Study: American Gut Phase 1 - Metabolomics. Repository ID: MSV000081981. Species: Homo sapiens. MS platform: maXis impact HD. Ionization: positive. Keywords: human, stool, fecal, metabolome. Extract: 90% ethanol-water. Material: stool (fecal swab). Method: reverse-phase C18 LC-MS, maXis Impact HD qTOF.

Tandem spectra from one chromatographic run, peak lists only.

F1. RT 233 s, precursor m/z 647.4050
{215.128, 100%}
{647.404, 35%}
{629.373, 22%}
{259.152, 16%}
{303.181, 15%}
{611.364, 15%}
{216.131, 8%}
{630.372, 7%}
{89.059, 7%}
{133.085, 5%}
{197.117, 5%}
{125.095, 5%}
{612.373, 4%}
{347.205, 3%}
{177.113, 3%}
{241.144, 3%}
{189.109, 2%}
{217.136, 2%}

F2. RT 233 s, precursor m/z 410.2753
{199.133, 100%}
{375.240, 19%}
{95.047, 9%}
{309.160, 9%}
{359.995, 9%}
{408.181, 8%}
{286.147, 7%}
{344.017, 7%}
{140.068, 7%}
{331.227, 7%}
{374.383, 6%}
{125.098, 6%}
{234.087, 6%}
{377.257, 6%}
{361.966, 6%}
{200.142, 6%}
{243.961, 6%}
{99.078, 5%}
{265.088, 5%}
{361.000, 5%}
{133.064, 5%}
{309.079, 5%}
{113.056, 5%}
{167.107, 5%}
{325.201, 5%}
{123.045, 5%}
{102.054, 5%}
{218.087, 5%}

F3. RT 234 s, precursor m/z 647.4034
{215.127, 100%}
{647.404, 32%}
{303.181, 15%}
{611.366, 15%}
{629.376, 15%}
{259.153, 14%}
{216.131, 13%}
{89.060, 9%}
{133.084, 9%}
{347.207, 6%}
{241.143, 5%}
{177.109, 5%}
{630.392, 5%}
{612.370, 5%}
{171.100, 3%}
{197.113, 3%}
{304.182, 3%}
{435.257, 2%}
{261.156, 2%}
{260.160, 2%}

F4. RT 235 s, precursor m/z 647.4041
{215.127, 100%}
{647.405, 41%}
{629.376, 30%}
{259.158, 19%}
{611.357, 14%}
{216.135, 12%}
{630.365, 9%}
{177.111, 8%}
{347.207, 8%}
{133.087, 8%}
{89.058, 7%}
{303.175, 7%}
{612.359, 7%}
{435.257, 5%}
{197.112, 4%}
{241.144, 4%}
{348.222, 4%}
{211.037, 4%}
{413.262, 3%}
{189.110, 3%}
{125.098, 3%}
{611.287, 3%}
{383.164, 3%}
{574.910, 3%}
{120.078, 3%}
{340.264, 3%}
{645.364, 3%}
{523.315, 2%}

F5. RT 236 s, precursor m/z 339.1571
{339.156, 100%}
{337.171, 13%}
{293.134, 10%}
{265.012, 9%}
{226.068, 8%}
{142.059, 7%}
{292.814, 7%}
{171.141, 6%}
{223.091, 6%}
{331.226, 6%}
{125.057, 6%}
{197.028, 6%}
{210.018, 5%}
{256.891, 5%}
{259.133, 5%}
{180.097, 5%}
{169.105, 4%}
{336.242, 4%}
{163.056, 4%}
{250.018, 4%}
{117.067, 4%}
{276.940, 4%}
{207.094, 4%}
{242.200, 4%}
{236.120, 3%}

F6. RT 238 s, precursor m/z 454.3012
{199.132, 100%}
{419.270, 20%}
{200.133, 15%}
{89.057, 9%}
{215.132, 9%}
{452.310, 9%}
{237.108, 7%}
{139.106, 7%}
{177.109, 7%}
{338.902, 7%}
{198.975, 6%}
{279.100, 6%}
{155.015, 6%}
{287.186, 6%}
{405.234, 6%}
{193.020, 5%}
{229.161, 5%}
{332.218, 5%}
{431.007, 5%}
{96.088, 5%}
{199.045, 5%}
{203.103, 5%}
{363.028, 5%}
{134.087, 5%}
{165.164, 5%}
{133.083, 5%}
{144.077, 5%}
{301.252, 5%}

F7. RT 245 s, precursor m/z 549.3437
{549.343, 100%}
{547.307, 75%}
{300.182, 59%}
{299.176, 40%}
{199.131, 24%}
{425.257, 10%}
{301.187, 10%}
{424.254, 9%}
{225.139, 7%}
{299.129, 6%}
{285.159, 5%}
{227.152, 5%}
{302.185, 4%}
{113.063, 4%}
{89.061, 4%}
{86.097, 3%}
{253.976, 3%}
{476.022, 3%}
{143.066, 3%}
{241.174, 3%}
{257.165, 3%}
{547.393, 3%}
{220.169, 3%}
{295.834, 3%}
{82.970, 3%}
{228.098, 3%}
{226.148, 3%}
{240.161, 3%}

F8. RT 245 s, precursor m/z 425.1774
{425.182, 100%}
{365.159, 25%}
{187.118, 13%}
{305.144, 12%}
{214.152, 11%}
{423.198, 11%}
{169.045, 11%}
{293.168, 11%}
{324.182, 10%}
{115.074, 9%}
{283.175, 9%}
{186.098, 9%}
{101.096, 9%}
{114.061, 9%}
{349.033, 9%}
{423.305, 9%}
{211.023, 8%}
{136.124, 8%}
{304.220, 8%}
{146.092, 8%}
{252.120, 8%}
{149.134, 8%}
{233.135, 8%}
{299.161, 8%}
{356.664, 8%}
{317.172, 7%}
{405.274, 7%}
{185.120, 7%}

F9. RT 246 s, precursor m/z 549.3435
{549.344, 100%}
{300.183, 52%}
{547.309, 37%}
{299.177, 32%}
{199.133, 22%}
{301.185, 15%}
{425.266, 10%}
{424.264, 7%}
{225.138, 6%}
{426.273, 5%}
{271.144, 3%}
{285.159, 3%}
{183.137, 3%}
{242.173, 2%}
{463.231, 2%}
{227.149, 2%}
{183.100, 2%}
{229.153, 2%}
{221.137, 2%}
{200.137, 2%}
{255.190, 2%}
{284.151, 2%}
{269.123, 2%}
{181.137, 2%}
{469.270, 2%}
{403.110, 2%}
{300.317, 2%}
{182.050, 1%}

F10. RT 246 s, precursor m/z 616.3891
{229.146, 100%}
{180.102, 69%}
{616.394, 56%}
{89.060, 20%}
{581.359, 19%}
{230.144, 19%}
{133.079, 16%}
{273.170, 15%}
{540.009, 15%}
{317.197, 13%}
{599.373, 13%}
{537.247, 12%}
{613.349, 12%}
{247.929, 10%}
{614.507, 9%}
{600.363, 9%}
{204.969, 9%}
{139.107, 8%}
{311.948, 8%}
{561.269, 8%}
{182.105, 8%}
{181.106, 7%}
{315.206, 7%}
{183.983, 7%}
{124.078, 6%}
{227.928, 6%}
{243.944, 6%}
{305.178, 6%}

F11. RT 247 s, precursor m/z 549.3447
{549.343, 100%}
{300.183, 61%}
{299.175, 31%}
{199.133, 20%}
{547.317, 16%}
{301.183, 12%}
{425.264, 12%}
{426.269, 4%}
{200.136, 4%}
{243.154, 3%}
{424.259, 3%}
{227.155, 2%}
{271.143, 2%}
{89.059, 2%}
{239.154, 2%}
{287.182, 2%}
{242.172, 2%}
{547.203, 2%}
{128.071, 2%}
{194.088, 2%}
{180.098, 2%}
{287.162, 2%}
{465.095, 2%}
{285.150, 2%}
{413.490, 2%}
{221.117, 2%}
{534.265, 2%}
{503.230, 2%}

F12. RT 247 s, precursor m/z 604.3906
{199.133, 100%}
{604.395, 76%}
{551.335, 33%}
{200.134, 32%}
{480.127, 30%}
{265.163, 20%}
{89.061, 18%}
{80.048, 14%}
{551.293, 14%}
{168.108, 14%}
{125.121, 13%}
{302.161, 13%}
{331.220, 13%}
{591.340, 13%}
{133.097, 12%}
{334.248, 12%}
{132.094, 12%}
{239.149, 12%}
{202.095, 12%}
{286.072, 12%}
{340.224, 12%}
{146.104, 11%}
{215.162, 11%}
{243.149, 11%}
{493.000, 11%}
{529.180, 11%}
{99.043, 11%}
{210.117, 11%}

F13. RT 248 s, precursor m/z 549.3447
{549.341, 100%}
{299.175, 54%}
{300.180, 43%}
{301.184, 17%}
{425.269, 14%}
{199.131, 14%}
{424.260, 9%}
{426.275, 9%}
{547.266, 7%}
{547.307, 6%}
{427.273, 4%}
{241.166, 4%}
{485.178, 3%}
{225.139, 3%}
{240.133, 3%}
{226.148, 3%}
{295.233, 3%}
{415.037, 3%}
{266.122, 3%}
{314.200, 3%}
{327.158, 3%}
{197.105, 3%}
{197.083, 2%}
{256.122, 2%}
{195.066, 2%}
{466.188, 2%}
{257.044, 2%}
{523.192, 2%}

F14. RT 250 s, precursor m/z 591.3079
{466.234, 100%}
{467.239, 60%}
{299.136, 25%}
{589.317, 20%}
{199.132, 20%}
{464.219, 18%}
{300.147, 16%}
{406.216, 14%}
{173.100, 14%}
{334.188, 13%}
{333.184, 13%}
{343.021, 12%}
{468.242, 12%}
{265.166, 11%}
{296.054, 11%}
{441.108, 11%}
{566.393, 11%}
{194.099, 10%}
{205.109, 10%}
{431.283, 10%}
{569.152, 10%}
{200.134, 10%}
{301.176, 10%}
{546.838, 10%}
{391.183, 9%}
{341.207, 9%}
{375.234, 9%}
{197.145, 8%}

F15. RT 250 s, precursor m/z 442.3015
{143.105, 100%}
{425.271, 39%}
{442.304, 21%}
{426.263, 8%}
{275.188, 7%}
{173.077, 5%}
{423.296, 4%}
{391.138, 4%}
{405.086, 4%}
{433.185, 3%}
{361.159, 3%}
{86.097, 3%}
{177.108, 3%}
{215.140, 3%}
{250.180, 3%}
{265.162, 3%}
{280.999, 3%}
{301.170, 3%}
{323.914, 3%}
{144.112, 3%}
{175.113, 3%}
{182.141, 3%}
{406.252, 3%}
{199.148, 3%}
{89.056, 3%}
{277.018, 3%}
{341.007, 3%}
{231.161, 3%}

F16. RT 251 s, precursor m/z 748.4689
{748.466, 100%}
{229.140, 62%}
{211.124, 22%}
{133.085, 20%}
{273.168, 16%}
{715.398, 14%}
{169.091, 13%}
{445.876, 13%}
{242.892, 12%}
{317.190, 12%}
{411.204, 12%}
{264.009, 12%}
{362.241, 12%}
{689.276, 12%}
{236.156, 11%}
{520.200, 11%}
{538.827, 11%}
{243.154, 11%}
{746.268, 11%}
{117.087, 10%}
{310.157, 10%}
{177.111, 10%}
{191.859, 10%}
{298.095, 10%}
{267.100, 10%}
{403.312, 9%}
{321.239, 9%}
{364.974, 9%}

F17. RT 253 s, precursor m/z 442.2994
{143.105, 100%}
{425.274, 31%}
{89.058, 14%}
{144.108, 6%}
{402.143, 5%}
{171.097, 4%}
{202.126, 4%}
{173.080, 4%}
{392.348, 4%}
{107.083, 4%}
{121.096, 4%}
{143.080, 4%}
{255.146, 4%}
{211.088, 4%}
{359.251, 3%}
{133.091, 3%}
{405.261, 3%}
{232.161, 3%}
{331.133, 3%}
{95.088, 3%}
{150.046, 3%}
{172.093, 3%}
{283.177, 3%}
{117.066, 3%}
{440.277, 3%}
{229.015, 3%}
{383.128, 3%}
{395.161, 3%}

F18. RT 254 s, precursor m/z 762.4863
{199.132, 100%}
{762.482, 44%}
{200.137, 31%}
{133.082, 18%}
{177.104, 15%}
{597.255, 11%}
{367.257, 9%}
{195.089, 7%}
{117.086, 7%}
{163.099, 7%}
{522.234, 6%}
{697.988, 6%}
{77.038, 6%}
{115.014, 6%}
{482.957, 6%}
{458.170, 6%}
{693.117, 6%}
{173.113, 6%}
{285.173, 6%}
{442.289, 6%}
{722.785, 6%}
{144.091, 5%}
{163.075, 5%}
{216.132, 5%}
{536.264, 5%}
{265.157, 5%}
{753.443, 5%}
{509.247, 5%}

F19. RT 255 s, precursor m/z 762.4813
{762.489, 100%}
{199.133, 76%}
{89.061, 20%}
{200.137, 20%}
{727.455, 15%}
{133.082, 14%}
{479.142, 13%}
{417.773, 12%}
{285.184, 12%}
{404.271, 11%}
{760.301, 11%}
{303.110, 10%}
{688.072, 10%}
{183.088, 10%}
{635.749, 10%}
{649.693, 10%}
{211.111, 10%}
{241.144, 9%}
{605.966, 9%}
{87.045, 9%}
{382.997, 9%}
{175.079, 9%}
{83.046, 9%}
{169.095, 9%}
{207.054, 9%}
{383.177, 9%}
{450.062, 9%}
{467.288, 9%}

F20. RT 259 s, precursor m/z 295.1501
{295.148, 100%}
{235.128, 13%}
{279.227, 10%}
{147.114, 10%}
{271.091, 7%}
{291.056, 7%}
{230.057, 6%}
{265.103, 6%}
{149.024, 6%}
{193.037, 6%}
{153.126, 6%}
{175.008, 6%}
{204.146, 5%}
{232.200, 5%}
{142.052, 5%}
{293.139, 5%}
{133.098, 5%}
{95.088, 4%}
{123.118, 4%}
{131.104, 4%}
{204.091, 4%}
{237.110, 4%}
{81.069, 4%}
{189.082, 4%}
{278.934, 4%}
{179.141, 4%}
{205.894, 4%}
{236.167, 4%}

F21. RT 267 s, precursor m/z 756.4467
{756.447, 100%}
{119.084, 22%}
{143.104, 20%}
{377.250, 20%}
{137.065, 19%}
{146.092, 18%}
{365.181, 18%}
{262.098, 18%}
{299.964, 17%}
{754.458, 17%}
{589.336, 16%}
{639.361, 16%}
{718.235, 15%}
{385.082, 15%}
{471.123, 15%}
{277.090, 14%}
{186.995, 14%}
{688.876, 14%}
{163.119, 13%}
{177.119, 13%}
{237.068, 13%}
{295.685, 13%}
{304.045, 13%}
{360.255, 13%}
{617.311, 13%}
{653.301, 13%}
{666.723, 13%}
{145.004, 13%}

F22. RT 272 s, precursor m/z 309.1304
{309.128, 100%}
{287.044, 14%}
{214.155, 12%}
{249.107, 12%}
{233.138, 12%}
{199.858, 10%}
{125.097, 10%}
{129.056, 10%}
{123.076, 9%}
{117.067, 8%}
{238.010, 8%}
{119.085, 8%}
{189.150, 8%}
{219.132, 8%}
{297.096, 8%}
{185.110, 8%}
{204.836, 8%}
{228.119, 7%}
{86.095, 7%}
{213.149, 7%}
{155.082, 7%}
{85.065, 6%}
{149.131, 6%}
{167.068, 6%}
{150.131, 6%}
{188.969, 5%}
{304.950, 5%}

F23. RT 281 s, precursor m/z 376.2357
{299.184, 100%}
{121.102, 76%}
{239.165, 73%}
{179.142, 39%}
{161.131, 25%}
{183.099, 21%}
{137.131, 19%}
{97.064, 19%}
{237.142, 19%}
{301.163, 19%}
{147.119, 17%}
{241.162, 15%}
{123.083, 14%}
{301.193, 13%}
{135.120, 12%}
{162.139, 12%}
{258.192, 12%}
{297.167, 11%}
{265.163, 10%}
{107.084, 10%}
{177.125, 10%}
{180.149, 9%}
{186.008, 9%}
{139.109, 9%}
{356.286, 9%}
{239.198, 9%}
{273.142, 9%}
{215.014, 8%}

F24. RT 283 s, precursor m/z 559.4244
{557.288, 100%}
{541.394, 82%}
{117.090, 66%}
{175.129, 27%}
{115.079, 25%}
{542.392, 24%}
{143.108, 20%}
{233.176, 19%}
{303.149, 16%}
{234.178, 15%}
{309.228, 14%}
{512.745, 14%}
{312.066, 12%}
{394.192, 12%}
{421.254, 12%}
{349.261, 12%}
{498.850, 11%}
{81.071, 11%}
{143.064, 11%}
{206.152, 10%}
{334.168, 10%}
{551.878, 10%}
{89.059, 10%}
{277.095, 10%}
{413.317, 10%}
{133.069, 9%}
{142.106, 9%}
{252.967, 9%}

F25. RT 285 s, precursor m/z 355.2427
{355.245, 100%}
{199.053, 7%}
{215.081, 7%}
{82.945, 6%}
{286.021, 6%}
{97.062, 6%}
{172.143, 6%}
{271.023, 6%}
{317.086, 6%}
{116.062, 5%}
{339.327, 5%}
{205.018, 5%}
{221.163, 5%}
{162.139, 4%}
{201.157, 4%}
{295.110, 4%}
{321.251, 4%}
{331.918, 4%}
{353.305, 4%}
{131.087, 4%}
{159.117, 3%}
{269.179, 3%}
{285.224, 3%}
{353.226, 3%}
{87.977, 3%}
{189.165, 3%}
{134.104, 3%}

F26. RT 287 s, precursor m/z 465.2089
{465.212, 100%}
{325.203, 14%}
{145.100, 13%}
{405.210, 13%}
{315.252, 12%}
{345.167, 10%}
{407.207, 9%}
{137.132, 9%}
{101.058, 8%}
{148.119, 8%}
{225.161, 8%}
{415.305, 8%}
{204.149, 8%}
{289.160, 8%}
{399.142, 8%}
{409.097, 8%}
{288.177, 7%}
{312.080, 7%}
{331.287, 7%}
{395.242, 7%}
{147.116, 7%}
{181.097, 7%}
{375.090, 7%}
{462.269, 7%}
{170.105, 6%}
{198.185, 6%}
{227.205, 6%}
{305.138, 6%}

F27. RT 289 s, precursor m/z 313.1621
{313.161, 100%}
{311.215, 15%}
{237.112, 13%}
{257.215, 10%}
{80.943, 9%}
{84.082, 9%}
{173.096, 9%}
{209.115, 9%}
{167.096, 8%}
{281.138, 8%}
{311.273, 8%}
{140.106, 8%}
{105.981, 8%}
{144.112, 8%}
{237.051, 8%}
{131.087, 7%}
{268.978, 7%}
{166.078, 6%}
{281.906, 6%}
{97.063, 6%}
{177.078, 6%}
{237.142, 6%}
{282.163, 5%}

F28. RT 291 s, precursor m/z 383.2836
{171.138, 100%}
{172.142, 15%}
{365.253, 13%}
{366.258, 4%}

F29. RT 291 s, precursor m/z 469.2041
{469.208, 100%}
{147.116, 26%}
{409.186, 23%}
{467.223, 12%}
{105.072, 4%}
{148.121, 4%}
{407.210, 4%}
{207.127, 3%}
{119.084, 3%}
{466.320, 3%}
{416.459, 3%}
{165.129, 3%}
{106.073, 3%}
{245.126, 3%}
{415.307, 3%}
{449.144, 3%}
{171.110, 3%}
{391.167, 3%}
{467.288, 3%}
{294.055, 2%}
{351.309, 2%}
{389.205, 2%}
{405.282, 2%}
{466.291, 2%}
{205.025, 2%}
{213.166, 2%}
{225.160, 2%}
{345.376, 2%}

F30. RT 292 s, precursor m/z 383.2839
{171.138, 100%}
{365.252, 13%}
{172.141, 13%}
{366.262, 3%}

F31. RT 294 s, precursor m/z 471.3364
{171.137, 100%}
{453.306, 19%}
{172.141, 11%}
{454.309, 5%}
{471.335, 4%}
{133.085, 4%}
{89.059, 2%}

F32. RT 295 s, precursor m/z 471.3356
{171.138, 100%}
{453.306, 18%}
{172.141, 10%}
{454.310, 5%}
{471.337, 4%}
{133.085, 3%}
{89.059, 3%}

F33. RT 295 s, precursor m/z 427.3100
{171.137, 100%}
{172.141, 15%}
{409.278, 14%}
{410.282, 5%}
{427.306, 2%}

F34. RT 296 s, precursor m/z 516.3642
{171.137, 100%}
{514.358, 25%}
{497.332, 20%}
{172.141, 11%}
{498.335, 5%}
{133.086, 4%}
{89.059, 3%}
{177.113, 2%}

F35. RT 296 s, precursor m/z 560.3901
{171.138, 100%}
{558.385, 48%}
{541.358, 23%}
{172.141, 11%}
{542.362, 6%}
{89.059, 6%}
{133.085, 5%}
{560.393, 3%}
{177.111, 2%}

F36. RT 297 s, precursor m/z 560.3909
{171.138, 100%}
{558.385, 47%}
{541.358, 21%}
{172.141, 11%}
{542.364, 5%}
{133.085, 5%}
{89.059, 5%}
{560.390, 3%}
{177.112, 2%}

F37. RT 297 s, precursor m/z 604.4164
{171.138, 100%}
{602.411, 58%}
{585.385, 20%}
{172.141, 11%}
{89.059, 6%}
{133.085, 5%}
{586.388, 5%}
{604.417, 4%}
{177.111, 2%}

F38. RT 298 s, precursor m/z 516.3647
{171.138, 100%}
{514.359, 26%}
{497.332, 21%}
{172.141, 11%}
{133.086, 5%}
{498.333, 5%}
{89.058, 3%}
{177.110, 2%}

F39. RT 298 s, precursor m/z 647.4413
{171.137, 100%}
{647.441, 22%}
{629.411, 13%}
{172.141, 12%}
{133.085, 8%}
{630.413, 6%}
{89.059, 5%}
{177.111, 4%}

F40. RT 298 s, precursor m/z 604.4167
{171.138, 100%}
{602.411, 55%}
{585.385, 17%}
{172.141, 12%}
{133.086, 6%}
{89.059, 5%}
{586.387, 5%}
{604.416, 4%}
{177.112, 3%}

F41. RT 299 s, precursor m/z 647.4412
{171.137, 100%}
{647.441, 34%}
{629.410, 20%}
{172.141, 9%}
{133.085, 7%}
{630.415, 7%}
{89.059, 6%}
{177.112, 3%}

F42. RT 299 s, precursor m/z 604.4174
{171.138, 100%}
{602.412, 63%}
{585.384, 21%}
{172.141, 10%}
{133.085, 7%}
{586.388, 5%}
{89.059, 5%}
{604.417, 4%}
{177.112, 3%}

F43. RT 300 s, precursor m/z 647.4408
{171.138, 100%}
{647.441, 23%}
{629.410, 13%}
{172.140, 9%}
{133.085, 7%}
{89.059, 5%}
{630.413, 5%}
{177.111, 3%}

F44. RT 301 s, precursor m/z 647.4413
{171.137, 100%}
{647.441, 19%}
{629.412, 14%}
{172.141, 14%}
{89.059, 8%}
{133.085, 7%}
{630.414, 6%}
{177.113, 3%}

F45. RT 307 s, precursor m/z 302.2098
{302.214, 100%}
{144.059, 7%}
{173.118, 6%}
{164.946, 6%}
{265.201, 6%}
{187.070, 6%}
{131.046, 6%}
{199.008, 6%}
{202.912, 6%}
{175.106, 5%}
{283.114, 5%}
{210.051, 5%}
{284.260, 5%}
{286.160, 4%}
{140.110, 4%}
{165.165, 4%}
{135.074, 4%}
{201.057, 4%}
{124.117, 4%}
{109.100, 3%}
{143.053, 3%}

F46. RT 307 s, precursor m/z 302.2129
{302.212, 100%}
{107.047, 12%}
{151.115, 11%}
{124.114, 8%}
{256.124, 8%}
{81.033, 7%}
{230.247, 7%}
{133.067, 7%}
{123.116, 7%}
{282.157, 7%}
{131.049, 7%}
{243.156, 7%}
{91.053, 6%}
{182.165, 6%}
{228.203, 6%}
{121.063, 6%}
{203.100, 6%}
{78.973, 6%}
{167.143, 6%}
{237.037, 6%}
{247.102, 6%}
{284.268, 6%}
{243.130, 5%}
{112.109, 5%}
{162.095, 5%}
{295.886, 5%}
{211.109, 5%}
{159.081, 5%}

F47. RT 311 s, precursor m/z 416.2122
{119.085, 100%}
{120.087, 15%}
{416.211, 11%}
{391.145, 11%}
{135.085, 8%}
{107.084, 7%}
{311.064, 6%}
{203.139, 6%}
{277.001, 5%}
{373.133, 5%}
{87.935, 5%}
{341.189, 4%}
{409.159, 4%}
{239.180, 4%}
{80.025, 4%}
{85.060, 4%}
{387.097, 4%}
{117.065, 3%}
{240.984, 3%}
{278.023, 3%}
{281.139, 3%}
{295.114, 3%}
{357.148, 3%}
{380.355, 3%}
{398.357, 3%}
{177.004, 3%}
{368.062, 3%}
{239.160, 3%}

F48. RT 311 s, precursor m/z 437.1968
{437.191, 100%}
{391.143, 14%}
{409.158, 13%}
{435.242, 10%}
{235.745, 9%}
{392.142, 9%}
{289.014, 8%}
{121.098, 8%}
{123.061, 8%}
{149.100, 8%}
{369.075, 8%}
{395.119, 8%}
{417.215, 7%}
{432.184, 7%}
{93.074, 7%}
{415.187, 7%}
{98.987, 7%}
{406.168, 7%}
{412.129, 7%}
{203.180, 6%}
{373.143, 6%}
{414.167, 6%}
{172.003, 6%}
{404.285, 6%}
{407.182, 6%}
{430.745, 6%}
{177.171, 6%}
{239.141, 6%}

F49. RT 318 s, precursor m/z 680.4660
{680.465, 100%}
{335.162, 36%}
{677.416, 14%}
{482.199, 14%}
{555.269, 13%}
{215.132, 13%}
{608.228, 12%}
{353.175, 11%}
{505.094, 11%}
{336.165, 10%}
{197.119, 10%}
{89.064, 10%}
{488.276, 9%}
{662.932, 9%}
{622.336, 8%}
{651.819, 8%}
{330.222, 8%}
{331.175, 8%}
{123.115, 7%}
{179.085, 7%}
{357.148, 7%}
{168.106, 6%}
{321.239, 6%}
{177.164, 6%}
{299.115, 6%}
{576.002, 6%}
{639.297, 6%}
{91.053, 6%}

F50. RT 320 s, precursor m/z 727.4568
{415.283, 100%}
{416.286, 34%}
{357.278, 28%}
{433.291, 19%}
{358.280, 14%}
{323.259, 10%}
{417.289, 7%}
{339.251, 6%}
{434.295, 5%}
{725.323, 5%}
{727.458, 5%}
{725.354, 4%}
{359.279, 3%}
{415.219, 3%}
{131.085, 3%}
{324.261, 3%}
{161.134, 3%}
{724.321, 3%}
{212.154, 3%}
{416.247, 3%}
{197.135, 3%}
{376.289, 3%}
{147.113, 2%}
{606.033, 2%}
{261.188, 2%}
{725.252, 2%}
{335.224, 2%}
{418.291, 2%}

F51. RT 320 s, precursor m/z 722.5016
{357.277, 100%}
{410.326, 57%}
{358.282, 34%}
{415.279, 33%}
{375.290, 16%}
{433.295, 12%}
{339.267, 9%}
{321.259, 8%}
{376.290, 8%}
{243.209, 8%}
{411.334, 7%}
{261.188, 7%}
{215.181, 7%}
{149.133, 6%}
{135.117, 4%}
{175.146, 4%}
{275.210, 4%}
{247.171, 4%}
{643.333, 4%}
{263.203, 3%}
{221.147, 3%}
{173.130, 3%}
{295.171, 3%}
{340.269, 3%}
{287.199, 3%}
{265.206, 3%}
{195.142, 3%}
{326.158, 3%}
